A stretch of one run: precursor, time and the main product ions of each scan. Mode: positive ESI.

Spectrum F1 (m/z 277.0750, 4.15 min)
91.0535 <100>
91.0599 <22>
107.0520 <20>
120.0826 <17>
121.0275 <39>
122.0325 <55>
135.0678 <14>
145.0751 <14>
177.0951 <15>
178.1178 <18>
179.0848 <15>
186.1451 <32>
195.0765 <23>
201.0532 <26>
214.0881 <16>
214.1019 <28>
220.1645 <16>
231.1075 <28>

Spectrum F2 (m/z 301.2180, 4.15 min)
83.0883 <18>
97.1004 <10>
100.1122 <100>
100.1183 <28>
117.1353 <8>
121.1026 <8>
123.1111 <12>
132.0841 <9>
138.1299 <15>
142.0728 <8>
154.1270 <12>
166.1164 <14>
166.1256 <33>
169.0760 <20>
170.0784 <11>
174.0772 <23>
195.1090 <7>
215.0842 <28>

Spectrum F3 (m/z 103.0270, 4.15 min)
50.0123 <4>
51.0112 <3>
51.0229 <4>
61.0052 <5>
62.0161 <6>
75.0205 <4>
77.0387 <100>
77.0438 <44>
78.0398 <3>

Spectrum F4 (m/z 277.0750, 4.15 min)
91.0552 <100>
91.0601 <31>
103.0623 <15>
106.0703 <13>
121.0314 <70>
122.0290 <22>
122.0943 <14>
123.0811 <22>
129.0697 <22>
130.0716 <19>
158.0666 <14>
161.1052 <12>
174.0477 <12>
186.1447 <17>
195.1194 <20>
201.0463 <20>
231.0980 <15>
260.1658 <14>

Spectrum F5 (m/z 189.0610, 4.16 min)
103.0545 <78>
105.0679 <38>
107.0487 <56>
115.0533 <45>
115.0616 <32>
127.0564 <44>
128.0632 <79>
129.0687 <24>
131.0464 <38>
131.0536 <71>
132.0575 <75>
133.0654 <48>
143.0895 <25>
152.0674 <28>
160.0518 <100>
160.0638 <26>
171.0800 <35>
174.0681 <43>

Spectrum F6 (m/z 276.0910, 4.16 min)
93.0352 <4>
107.0488 <6>
121.0292 <100>
121.0619 <3>
122.0322 <5>
123.0451 <5>
135.0818 <14>
147.0494 <3>
157.0654 <3>
158.0806 <3>
171.0764 <5>
171.0859 <4>
172.0864 <5>
185.0924 <5>
187.1130 <5>
194.1160 <3>
195.0833 <3>
213.0903 <12>

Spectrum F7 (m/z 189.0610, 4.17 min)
91.0544 <33>
103.0547 <80>
105.0706 <40>
107.0491 <34>
115.0558 <73>
127.0550 <44>
128.0629 <84>
131.0504 <100>
132.0582 <53>
133.0676 <68>
144.0574 <28>
146.0726 <25>
153.0714 <26>
160.0476 <44>
160.0548 <35>
161.0574 <25>
171.0854 <30>
174.0703 <46>

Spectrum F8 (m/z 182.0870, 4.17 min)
56.9450 <11>
72.0438 <50>
81.0765 <14>
82.0268 <16>
83.0191 <17>
83.0849 <25>
83.0917 <13>
87.0222 <17>
91.0562 <15>
97.9686 <25>
100.0398 <100>
123.0846 <15>
153.0723 <26>
154.0702 <23>
165.0671 <12>
165.0747 <11>
165.1512 <17>
167.0802 <21>

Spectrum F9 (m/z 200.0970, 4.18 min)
72.0402 <6>
72.0465 <31>
82.0276 <4>
82.0322 <6>
83.0871 <17>
100.0402 <100>
101.0268 <3>
116.0645 <2>
118.0643 <23>
119.0941 <3>
127.0508 <5>
128.0569 <3>
145.0783 <14>
155.0684 <8>
158.0787 <2>
160.0530 <3>
167.0780 <3>
171.0530 <3>

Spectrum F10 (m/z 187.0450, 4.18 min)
91.0563 <19>
103.0528 <4>
115.0551 <100>
116.0586 <12>
116.0659 <14>
128.0612 <13>
129.0689 <6>
131.0434 <8>
131.0514 <28>
131.0862 <7>
141.0688 <10>
144.0549 <21>
144.0626 <18>
158.0931 <10>
159.0444 <21>
172.0536 <9>
172.1015 <5>
172.1117 <7>

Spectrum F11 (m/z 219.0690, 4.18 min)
83.0904 <13>
92.0661 <16>
105.0732 <9>
107.0547 <11>
115.0539 <10>
117.0700 <13>
119.0473 <10>
120.0821 <100>
121.0858 <22>
129.0773 <13>
131.0520 <23>
133.0699 <28>
137.1095 <12>
142.0849 <15>
147.0756 <10>
159.0410 <12>
161.0867 <10>
201.0499 <12>

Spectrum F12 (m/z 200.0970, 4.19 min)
55.0547 <5>
72.0414 <8>
72.0460 <23>
82.0270 <5>
83.0869 <25>
91.0549 <3>
100.0399 <100>
101.0415 <3>
118.0652 <17>
118.0764 <3>
127.0542 <2>
128.0519 <3>
131.0569 <3>
145.0746 <9>
154.0687 <4>
155.0602 <4>
171.0592 <3>
182.1149 <2>

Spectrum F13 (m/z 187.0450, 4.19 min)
91.0547 <31>
115.0539 <100>
116.0548 <8>
117.0631 <7>
128.0640 <16>
131.0456 <15>
131.0518 <38>
131.0766 <8>
143.0791 <7>
144.0589 <34>
144.0807 <7>
145.0636 <10>
146.0993 <7>
158.0941 <9>
159.0427 <32>
171.0431 <7>
172.0511 <8>
172.1133 <66>

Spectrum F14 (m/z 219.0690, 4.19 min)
91.0550 <9>
103.0547 <19>
107.0741 <9>
110.0695 <18>
110.0772 <10>
117.0670 <16>
120.0772 <26>
120.0850 <100>
121.0735 <8>
121.0912 <14>
129.0687 <11>
131.0504 <38>
131.0868 <13>
137.1066 <23>
145.0744 <18>
155.0903 <8>
159.0444 <12>
171.0872 <11>

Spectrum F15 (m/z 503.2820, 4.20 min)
89.0564 <38>
89.0634 <54>
99.0437 <16>
133.0858 <100>
134.0896 <7>
137.0664 <5>
152.1066 <5>
177.1048 <4>
177.1153 <26>
177.1245 <8>
185.1661 <4>
205.1105 <5>
240.0531 <6>
259.1583 <7>
443.1887 <4>
462.1635 <5>
486.2562 <5>
487.0804 <6>

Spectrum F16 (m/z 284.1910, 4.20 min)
112.1115 <44>
131.0896 <6>
140.1230 <5>
145.0665 <8>
157.0688 <5>
161.0575 <5>
167.0549 <4>
173.0621 <12>
187.0360 <6>
188.1346 <6>
213.0571 <27>
229.0487 <78>
241.0618 <6>
250.0446 <4>
253.0547 <5>
257.0438 <100>
258.0451 <6>
267.0635 <11>

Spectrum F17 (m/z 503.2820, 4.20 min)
87.0421 <9>
87.0486 <11>
89.0598 <100>
99.0457 <6>
131.0686 <6>
133.0874 <92>
177.1160 <15>
178.1180 <4>
182.0530 <4>
219.1555 <4>
262.1171 <6>
270.0761 <6>
327.2055 <5>
416.1962 <5>
460.2484 <7>
461.2285 <6>
485.2471 <5>
486.2692 <5>

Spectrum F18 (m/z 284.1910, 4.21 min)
83.0857 <5>
112.1126 <44>
119.0864 <5>
145.0707 <9>
149.0257 <12>
157.0668 <8>
166.1216 <6>
184.1334 <7>
185.0634 <6>
187.0420 <11>
203.0840 <8>
213.0505 <10>
213.0596 <6>
229.0513 <100>
239.0433 <5>
239.1775 <9>
257.0450 <97>
267.0536 <5>

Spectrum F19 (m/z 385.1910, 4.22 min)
87.0453 <41>
87.0502 <26>
89.0624 <37>
99.0506 <19>
108.0870 <20>
119.0492 <21>
135.0431 <34>
147.0458 <41>
147.1259 <20>
149.0251 <22>
156.1021 <100>
160.0433 <26>
164.0697 <29>
222.0811 <21>
304.1601 <20>
326.2427 <19>
367.2176 <29>
368.1324 <21>

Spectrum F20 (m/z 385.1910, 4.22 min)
87.0451 <100>
89.0624 <19>
119.0498 <40>
119.0604 <22>
147.0464 <61>
149.0264 <25>
149.0598 <29>
156.0976 <21>
156.1049 <48>
173.0233 <35>
199.0833 <25>
207.0629 <35>
240.0938 <21>
268.0733 <29>
289.1799 <24>
367.2667 <27>
368.2042 <26>
385.1859 <78>

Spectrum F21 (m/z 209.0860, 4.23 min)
79.0558 <31>
84.9620 <32>
91.0538 <33>
93.0712 <43>
93.0786 <44>
97.9733 <29>
100.0718 <30>
105.0674 <43>
107.0901 <31>
109.0646 <100>
109.0694 <48>
111.0416 <37>
121.0627 <40>
127.0975 <46>
131.0821 <37>
133.0977 <29>
167.0779 <41>
180.0784 <28>

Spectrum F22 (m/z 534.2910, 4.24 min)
87.0470 <12>
89.0616 <34>
103.0396 <100>
131.0676 <10>
131.0785 <32>
133.0850 <76>
133.0928 <32>
177.0331 <12>
177.1108 <30>
209.1622 <14>
221.1789 <9>
235.1179 <11>
296.1208 <9>
350.1543 <11>
352.1434 <22>
459.2943 <11>
517.3195 <11>
534.2938 <12>

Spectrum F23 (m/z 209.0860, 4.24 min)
79.0521 <29>
79.0570 <60>
81.0750 <65>
91.0554 <57>
105.0740 <96>
107.0864 <100>
109.0212 <36>
109.0690 <66>
110.1013 <29>
123.0805 <35>
131.0851 <29>
137.0853 <37>
149.1014 <34>
163.1155 <35>
167.0718 <61>
167.0791 <35>
168.0797 <63>
194.0851 <95>

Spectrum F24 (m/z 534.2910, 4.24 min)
89.0601 <25>
103.0411 <83>
131.0827 <23>
133.0838 <100>
133.0922 <25>
147.0630 <18>
147.0700 <25>
175.0917 <17>
208.1465 <15>
235.1152 <28>
235.1257 <15>
291.0721 <15>
294.1664 <16>
377.6716 <20>
388.0187 <19>
403.2016 <17>
476.0037 <18>
517.2005 <15>

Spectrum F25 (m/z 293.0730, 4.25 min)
91.0532 <32>
100.1168 <38>
121.0309 <62>
126.1282 <43>
145.0643 <47>
145.1015 <50>
153.0539 <41>
158.0742 <96>
167.0144 <34>
173.0552 <31>
173.0951 <69>
183.0772 <52>
183.0864 <43>
185.1022 <100>
187.0822 <40>
201.0888 <74>
211.0031 <34>
229.0878 <35>

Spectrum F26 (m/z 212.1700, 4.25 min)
81.0716 <9>
83.0863 <38>
84.0433 <10>
84.0494 <8>
98.0673 <9>
107.0551 <8>
112.1116 <9>
125.0911 <8>
126.1249 <100>
126.1316 <64>
127.1290 <7>
140.0527 <15>
152.0620 <16>
152.1255 <9>
156.0770 <12>
157.0693 <21>
171.0880 <10>
198.0658 <7>

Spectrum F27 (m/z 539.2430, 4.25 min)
207.0750 <73>
215.0893 <41>
229.1579 <42>
248.1692 <50>
285.0819 <42>
311.1892 <44>
339.1559 <50>
352.1540 <44>
370.1781 <45>
378.1917 <58>
427.1655 <36>
437.0866 <60>
442.0179 <44>
450.1330 <39>
451.3111 <69>
462.2615 <45>
479.2240 <100>
481.2470 <47>

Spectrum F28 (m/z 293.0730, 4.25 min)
91.0547 <61>
107.0480 <34>
125.0558 <34>
125.0680 <30>
135.0406 <37>
151.0885 <50>
159.0805 <37>
165.0690 <40>
183.0829 <65>
185.1001 <43>
201.0934 <45>
211.0002 <67>
211.0761 <100>
213.0897 <28>
214.0666 <54>
233.1145 <43>
234.1945 <29>
275.1803 <49>

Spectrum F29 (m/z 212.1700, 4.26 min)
71.0543 <13>
83.0863 <10>
83.0943 <11>
98.0966 <9>
107.0587 <5>
107.0896 <10>
111.0201 <5>
121.0703 <5>
122.1060 <5>
126.1276 <100>
127.1330 <13>
127.1402 <7>
128.0611 <7>
129.0704 <7>
142.0746 <8>
167.0620 <7>
167.0699 <5>
185.1018 <5>

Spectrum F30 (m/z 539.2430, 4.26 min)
116.0695 <65>
129.0537 <52>
134.1052 <52>
264.1282 <50>
291.1162 <59>
361.2333 <54>
366.1321 <60>
375.2039 <60>
378.1913 <83>
378.2054 <50>
383.1080 <49>
410.1654 <53>
460.2677 <54>
477.2535 <65>
485.3083 <100>
495.2410 <54>
497.1264 <82>
512.0811 <81>

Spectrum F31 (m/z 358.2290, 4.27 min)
100.1106 <2>
121.1014 <4>
138.1266 <5>
149.0216 <4>
149.0963 <4>
166.1223 <30>
167.1278 <2>
167.1337 <4>
184.1331 <100>
185.1349 <10>
209.0570 <2>
216.0902 <2>
230.1240 <2>
240.1588 <4>
258.1701 <9>
276.1861 <2>
277.1239 <2>
340.1941 <4>

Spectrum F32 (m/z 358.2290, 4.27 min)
81.0691 <5>
91.0562 <2>
93.0692 <4>
121.1020 <5>
122.1003 <3>
138.1284 <3>
148.1153 <3>
149.0266 <3>
149.1013 <3>
166.1227 <48>
167.1269 <6>
184.1329 <100>
185.1361 <10>
203.0900 <4>
240.1639 <3>
258.1699 <16>
276.1821 <10>
340.2458 <3>

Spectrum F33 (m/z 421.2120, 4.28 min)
149.0231 <40>
167.0382 <41>
207.0655 <100>
247.1626 <36>
251.1074 <35>
260.1566 <32>
278.2254 <36>
280.1501 <68>
294.9989 <34>
296.1132 <46>
301.1047 <59>
306.1775 <47>
328.0825 <36>
334.0807 <35>
343.2170 <40>
387.1319 <35>
404.1461 <36>
404.2235 <52>

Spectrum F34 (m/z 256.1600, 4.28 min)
74.0248 <47>
83.0856 <57>
85.0645 <27>
101.0916 <21>
126.1320 <17>
140.0513 <17>
149.0246 <16>
149.1163 <19>
155.0592 <72>
156.0969 <27>
156.1064 <53>
158.0093 <18>
183.0580 <70>
183.0699 <17>
201.0657 <15>
210.1000 <23>
211.0490 <100>
211.0593 <40>

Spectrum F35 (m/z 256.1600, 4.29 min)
74.0197 <14>
74.0257 <41>
83.0870 <46>
83.0931 <28>
101.0938 <23>
128.1093 <43>
130.0557 <12>
130.0810 <16>
146.0686 <10>
155.0603 <34>
156.0976 <22>
156.1060 <35>
183.0606 <35>
187.0464 <18>
210.0598 <10>
210.1826 <19>
211.0490 <25>
211.0578 <100>

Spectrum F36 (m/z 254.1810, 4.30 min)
86.0967 <18>
93.0710 <13>
100.1125 <61>
106.0677 <16>
109.0818 <9>
124.0727 <20>
124.0793 <20>
129.0685 <17>
142.1604 <100>
143.1602 <10>
155.0596 <16>
157.0730 <10>
161.0654 <11>
181.0630 <9>
198.1468 <12>
199.0774 <16>
227.0711 <10>
239.1376 <12>

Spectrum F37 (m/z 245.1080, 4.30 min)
69.0706 <8>
79.0542 <30>
81.0720 <25>
83.0863 <18>
91.0561 <10>
93.0679 <9>
95.0577 <14>
97.1026 <43>
107.0859 <12>
115.0574 <10>
125.0976 <37>
158.1031 <13>
163.0994 <100>
163.1068 <24>
164.0047 <7>
164.1018 <9>
174.0665 <16>
227.1554 <8>

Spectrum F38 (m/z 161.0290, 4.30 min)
65.0353 <19>
65.0403 <24>
77.0384 <41>
89.0374 <81>
90.0441 <47>
90.0512 <30>
93.0313 <19>
102.0569 <17>
103.0482 <21>
103.0565 <46>
105.0692 <14>
117.0690 <19>
118.0377 <91>
118.0444 <100>
132.0620 <26>
133.0660 <39>
133.1001 <20>
146.0800 <15>

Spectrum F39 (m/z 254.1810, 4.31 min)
86.1044 <20>
91.0582 <18>
100.1119 <86>
124.0735 <32>
124.0795 <59>
128.0698 <24>
133.0633 <20>
138.1002 <21>
142.1586 <100>
153.0732 <26>
157.0651 <46>
181.0602 <23>
184.0532 <21>
197.0656 <19>
199.0761 <24>
208.1162 <20>
213.0544 <26>
227.0728 <22>

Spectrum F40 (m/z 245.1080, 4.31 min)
55.0555 <33>
79.0553 <39>
81.0719 <16>
83.0850 <38>
91.0549 <24>
92.0517 <14>
93.0691 <12>
97.1035 <90>
105.0710 <29>
107.0848 <52>
117.0661 <17>
123.0813 <19>
125.0935 <21>
125.1009 <19>
125.1101 <25>
149.0310 <12>
163.0968 <100>
164.0934 <13>

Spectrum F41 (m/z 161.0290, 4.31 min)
65.0390 <28>
77.0388 <49>
89.0389 <35>
90.0490 <44>
91.0617 <27>
101.0392 <13>
102.0496 <17>
103.0538 <42>
103.0608 <28>
105.0709 <47>
115.0532 <15>
117.0566 <17>
118.0422 <100>
118.0487 <20>
132.0536 <12>
133.0632 <27>
146.0764 <12>
146.0848 <12>

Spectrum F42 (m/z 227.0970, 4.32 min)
55.0536 <27>
69.0738 <13>
79.0504 <31>
79.0562 <100>
79.0636 <28>
81.0698 <49>
83.0859 <38>
91.0555 <59>
93.0695 <26>
97.1016 <51>
97.1059 <27>
107.0853 <32>
117.0697 <34>
125.0991 <48>
128.0325 <32>
136.1002 <14>
154.0698 <34>
171.1064 <13>

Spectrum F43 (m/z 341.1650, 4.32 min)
121.0931 <40>
149.0217 <37>
149.0309 <39>
154.1270 <35>
167.0587 <42>
172.0842 <45>
191.0342 <35>
206.1190 <37>
209.0469 <83>
219.0407 <34>
227.0486 <32>
227.0578 <100>
227.0705 <44>
260.0906 <34>
281.2237 <45>
292.0958 <37>
301.1039 <36>
324.2019 <32>

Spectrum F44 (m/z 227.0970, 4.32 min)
55.0551 <25>
77.0376 <20>
77.0435 <32>
79.0542 <100>
79.0606 <38>
81.0724 <26>
83.0857 <26>
91.0586 <19>
93.0726 <15>
97.1011 <69>
107.0860 <26>
107.0911 <22>
117.0768 <28>
125.0942 <29>
125.1017 <20>
128.0301 <17>
128.0385 <15>
185.0945 <14>

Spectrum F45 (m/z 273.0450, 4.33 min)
101.0618 <20>
107.0496 <79>
107.0558 <24>
109.0673 <14>
111.0487 <28>
123.0471 <40>
135.0440 <52>
137.0251 <32>
139.0425 <59>
149.1319 <15>
163.0381 <43>
191.0851 <18>
193.1249 <15>
199.0745 <44>
227.0745 <19>
228.1783 <21>
255.0662 <100>
256.1392 <16>

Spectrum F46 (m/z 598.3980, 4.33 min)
114.0935 <19>
241.1561 <36>
243.0694 <23>
255.0593 <16>
255.0709 <24>
337.2207 <23>
340.2588 <14>
341.2306 <17>
341.2477 <43>
357.2856 <30>
358.2724 <21>
450.3018 <24>
454.3297 <49>
454.3456 <18>
468.3114 <31>
580.4074 <100>
581.3945 <59>
582.3831 <27>

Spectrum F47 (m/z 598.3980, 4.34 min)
114.0883 <23>
114.0950 <20>
243.0707 <31>
255.0705 <30>
271.0631 <46>
341.2474 <75>
357.2849 <26>
358.2712 <39>
453.3436 <35>
454.3331 <74>
467.3333 <25>
468.3193 <51>
580.3964 <45>
580.4149 <80>
581.3835 <43>
581.4036 <100>
581.4299 <24>
582.3994 <32>

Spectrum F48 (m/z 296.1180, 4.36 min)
81.0755 <19>
115.0629 <17>
119.0858 <18>
120.0960 <16>
125.0593 <27>
126.1269 <39>
130.0684 <37>
135.0474 <18>
144.0492 <20>
148.0468 <19>
163.0838 <23>
169.0508 <19>
197.0426 <100>
197.0568 <23>
201.1430 <20>
216.0627 <21>
251.1313 <19>
278.2379 <18>

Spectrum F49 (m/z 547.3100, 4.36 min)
87.0472 <6>
89.0604 <100>
133.0817 <30>
133.0879 <78>
166.0978 <5>
171.1009 <7>
177.1142 <64>
184.0959 <5>
219.0388 <7>
221.0863 <5>
287.1473 <6>
293.1426 <5>
386.9791 <6>
392.1548 <9>
490.1661 <6>
504.2131 <5>
529.2115 <9>
547.3048 <20>

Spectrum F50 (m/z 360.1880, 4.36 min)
83.0840 <3>
107.0510 <2>
112.1130 <100>
113.1118 <3>
113.1183 <4>
137.0650 <2>
173.0978 <2>
179.0933 <2>
185.1035 <2>
189.0907 <3>
231.0990 <5>
231.1161 <3>
243.0988 <4>
250.1419 <3>
254.0605 <2>
278.1387 <7>
278.1533 <2>
351.1707 <3>

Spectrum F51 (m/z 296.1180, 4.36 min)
60.0476 <10>
126.1361 <20>
139.0789 <12>
147.0477 <11>
163.0229 <11>
168.0826 <9>
192.1031 <25>
193.0057 <11>
193.0216 <13>
197.0454 <100>
197.1427 <10>
206.1569 <10>
214.0774 <11>
214.0947 <25>
220.1073 <13>
236.9988 <13>
251.0734 <14>
278.2102 <15>

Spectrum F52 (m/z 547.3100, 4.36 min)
89.0601 <70>
99.0478 <5>
131.0834 <7>
133.0867 <100>
134.0907 <6>
177.1054 <6>
177.1196 <25>
221.1138 <6>
221.1431 <8>
232.0725 <7>
271.0840 <6>
275.0876 <5>
290.1781 <6>
320.1516 <9>
385.9713 <15>
415.1349 <6>
461.2252 <6>
547.3174 <11>

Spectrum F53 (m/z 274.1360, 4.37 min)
83.0856 <96>
88.0380 <50>
88.0443 <33>
111.0430 <32>
111.0516 <57>
113.0628 <38>
126.0929 <32>
145.1276 <38>
147.0823 <36>
170.1186 <75>
174.0937 <33>
175.1108 <47>
191.0341 <100>
193.0957 <31>
193.1288 <68>
239.1362 <28>
257.0780 <33>
257.0892 <28>

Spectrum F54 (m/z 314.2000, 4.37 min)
96.0929 <27>
108.0802 <18>
112.1114 <100>
112.1189 <39>
114.0873 <19>
119.0874 <44>
120.0833 <20>
131.0587 <21>
136.0774 <20>
149.0254 <26>
155.1080 <23>
162.0600 <43>
170.0349 <20>
196.1430 <28>
205.0348 <24>
233.1214 <23>
255.1082 <21>
298.1568 <21>

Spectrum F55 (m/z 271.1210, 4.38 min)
93.0709 <19>
117.0725 <20>
137.0244 <39>
149.0233 <16>
155.0893 <17>
173.0632 <24>
174.0639 <13>
183.0881 <14>
197.0553 <18>
201.0521 <100>
201.0625 <52>
202.0553 <14>
202.0681 <23>
214.1278 <13>
215.0639 <17>
215.0759 <28>
229.0527 <13>
243.0764 <20>

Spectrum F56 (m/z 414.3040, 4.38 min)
91.0567 <47>
100.1089 <35>
100.1149 <100>
114.0906 <58>
114.0962 <37>
119.0561 <40>
133.0688 <30>
191.0720 <79>
265.2256 <82>
265.2414 <58>
279.1031 <30>
279.2176 <69>
282.2534 <37>
283.2387 <36>
357.0189 <86>
378.3077 <93>
379.3116 <34>
396.3228 <49>

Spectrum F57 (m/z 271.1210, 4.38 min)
91.0580 <8>
127.0544 <12>
137.0258 <18>
141.0717 <12>
143.0891 <7>
147.0778 <9>
173.0597 <8>
182.0830 <9>
197.0603 <19>
201.0548 <100>
202.0582 <12>
202.0676 <12>
202.1847 <8>
215.0687 <49>
225.1399 <10>
229.0465 <12>
243.0649 <8>
253.0506 <10>

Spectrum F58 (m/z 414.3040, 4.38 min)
83.0888 <36>
91.0607 <49>
112.1174 <17>
114.0931 <30>
114.0996 <41>
135.0920 <16>
149.0232 <17>
161.0635 <28>
166.1287 <18>
170.0478 <24>
191.0687 <100>
213.1958 <29>
297.0771 <29>
357.0309 <29>
371.1753 <17>
379.3086 <23>
396.3109 <33>
414.3101 <31>

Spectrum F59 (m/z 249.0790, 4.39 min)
91.0581 <25>
105.0301 <19>
105.0694 <26>
109.0770 <24>
115.0595 <18>
123.1009 <19>
129.0691 <26>
131.0516 <21>
149.0714 <100>
149.1160 <27>
157.0647 <32>
159.0372 <20>
161.0966 <24>
161.1329 <21>
167.1186 <65>
185.0587 <21>
185.0677 <20>
190.1689 <21>

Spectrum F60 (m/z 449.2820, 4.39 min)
104.1122 <66>
279.1444 <50>
346.1179 <69>
391.1922 <83>
391.2121 <100>
392.2025 <49>

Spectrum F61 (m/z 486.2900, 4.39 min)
114.0921 <45>
165.0929 <10>
207.1118 <11>
210.1509 <100>
211.1506 <11>
218.9964 <11>
226.1426 <17>
228.1608 <45>
228.1732 <18>
245.1890 <46>
325.1678 <12>
337.2150 <44>
355.2176 <14>
358.2693 <9>
358.2810 <11>
449.2851 <9>
468.3102 <24>
469.2817 <11>

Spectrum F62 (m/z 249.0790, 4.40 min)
81.0388 <16>
83.0902 <12>
93.0764 <25>
95.0606 <15>
108.0817 <14>
122.0954 <12>
128.0646 <13>
141.0692 <16>
144.0540 <13>
149.0685 <36>
149.0766 <33>
159.0409 <26>
162.1283 <14>
163.1054 <15>
167.1172 <100>
189.0984 <14>
203.0300 <13>
209.0484 <14>

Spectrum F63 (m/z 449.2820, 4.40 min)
391.1961 <100>
406.2638 <24>

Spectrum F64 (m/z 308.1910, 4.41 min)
83.0881 <10>
93.0678 <5>
97.1080 <6>
105.0709 <35>
107.0842 <5>
108.0803 <5>
110.0948 <5>
122.0972 <100>
123.1038 <14>
125.0954 <9>
131.0847 <7>
134.0958 <5>
138.0970 <5>
209.0484 <16>
227.0581 <6>
227.0690 <6>
290.2124 <58>
291.2138 <9>

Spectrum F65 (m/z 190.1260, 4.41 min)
91.0530 <36>
103.0559 <20>
105.0720 <53>
116.0631 <22>
117.0670 <21>
119.0833 <23>
129.0693 <17>
131.0847 <48>
133.0144 <100>
133.1023 <48>
134.0959 <26>
145.1064 <18>
146.0944 <26>
147.1022 <25>
158.1114 <29>
160.1118 <61>
173.1367 <19>
175.1466 <22>

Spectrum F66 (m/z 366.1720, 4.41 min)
105.0701 <5>
110.0723 <100>
112.1136 <8>
119.0874 <6>
124.0913 <4>
134.0968 <5>
147.1146 <8>
149.0257 <3>
156.0792 <20>
189.1441 <3>
267.0722 <6>
285.0893 <9>
302.1956 <5>
307.1671 <4>
320.1944 <10>
320.2239 <3>
321.2095 <6>
348.2141 <3>

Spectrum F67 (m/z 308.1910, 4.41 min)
93.0698 <4>
94.0654 <5>
105.0679 <17>
105.0746 <16>
107.0859 <4>
108.0821 <5>
122.0971 <100>
123.1051 <12>
125.0946 <5>
125.1010 <5>
136.1137 <6>
161.1207 <4>
209.0516 <18>
227.0584 <6>
262.2150 <4>
272.2115 <4>
290.2125 <57>
291.2173 <11>

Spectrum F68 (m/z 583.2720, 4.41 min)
99.9942 <8>
104.1052 <10>
177.0298 <6>
184.0750 <32>
227.0565 <5>
249.1484 <4>
306.2236 <4>
352.1704 <5>
372.2818 <4>
378.2186 <4>
407.2739 <4>
418.1815 <4>
433.1628 <6>
440.1140 <5>
472.3400 <8>
566.2205 <4>
566.3046 <6>
583.2653 <100>

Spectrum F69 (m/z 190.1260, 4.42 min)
91.0509 <40>
91.0574 <52>
93.0700 <38>
103.0601 <24>
105.0706 <100>
115.0541 <61>
117.0723 <52>
131.0809 <27>
131.0888 <49>
133.0165 <37>
134.0985 <24>
134.1070 <51>
143.0869 <42>
145.1058 <43>
158.1096 <39>
160.1134 <45>
173.1346 <38>
175.1433 <33>

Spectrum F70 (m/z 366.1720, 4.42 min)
93.0459 <7>
93.0707 <6>
110.0729 <100>
139.1160 <7>
147.0454 <6>
147.1170 <22>
156.0777 <40>
184.1389 <7>
200.1065 <8>
224.1465 <6>
228.0916 <10>
237.1718 <6>
284.1792 <9>
285.1246 <13>
288.1675 <6>
293.1754 <6>
302.1828 <10>
320.1961 <11>

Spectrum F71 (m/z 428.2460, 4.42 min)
72.0805 <13>
88.0418 <14>
114.0932 <18>
127.0890 <21>
141.1016 <42>
169.0977 <27>
175.1192 <55>
186.1227 <100>
186.1324 <34>
197.1314 <12>
199.1816 <13>
215.0560 <13>
224.1418 <18>
228.1760 <15>
241.0339 <12>
242.1489 <44>
242.1633 <12>
271.1753 <25>

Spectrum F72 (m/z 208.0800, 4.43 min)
77.0428 <10>
84.9594 <100>
91.0531 <18>
93.0740 <13>
103.0620 <13>
105.0678 <10>
126.1287 <11>
132.0582 <18>
152.0688 <14>
153.0749 <12>
163.0810 <11>
163.1097 <11>
163.1276 <9>
165.0719 <47>
166.0789 <14>
192.0840 <23>
193.0862 <73>
193.0994 <18>

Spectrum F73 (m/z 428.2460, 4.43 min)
72.0812 <27>
86.0968 <28>
114.0910 <47>
127.0871 <25>
131.1161 <20>
141.1014 <31>
158.0953 <34>
169.0965 <37>
169.1077 <20>
175.1182 <54>
186.1232 <100>
186.1366 <16>
214.1221 <32>
215.0535 <22>
242.1502 <55>
271.1799 <22>
384.2685 <15>
401.2885 <17>

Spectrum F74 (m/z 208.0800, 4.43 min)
84.9607 <100>
91.0544 <10>
93.0679 <10>
105.0768 <9>
107.0880 <10>
117.0753 <17>
119.0849 <10>
126.1314 <11>
133.0305 <18>
152.0651 <12>
163.1120 <9>
165.0749 <35>
179.1235 <10>
191.0760 <14>
192.0850 <17>
193.0823 <22>
193.0916 <54>
193.1060 <10>

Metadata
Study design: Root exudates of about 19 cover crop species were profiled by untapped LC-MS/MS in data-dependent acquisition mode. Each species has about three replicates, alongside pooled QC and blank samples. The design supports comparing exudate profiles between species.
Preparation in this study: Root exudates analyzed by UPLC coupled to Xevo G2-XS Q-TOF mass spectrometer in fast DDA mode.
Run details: run type: pooled QC
Study: CoverCrop RootExudates LCMS/MS DDA
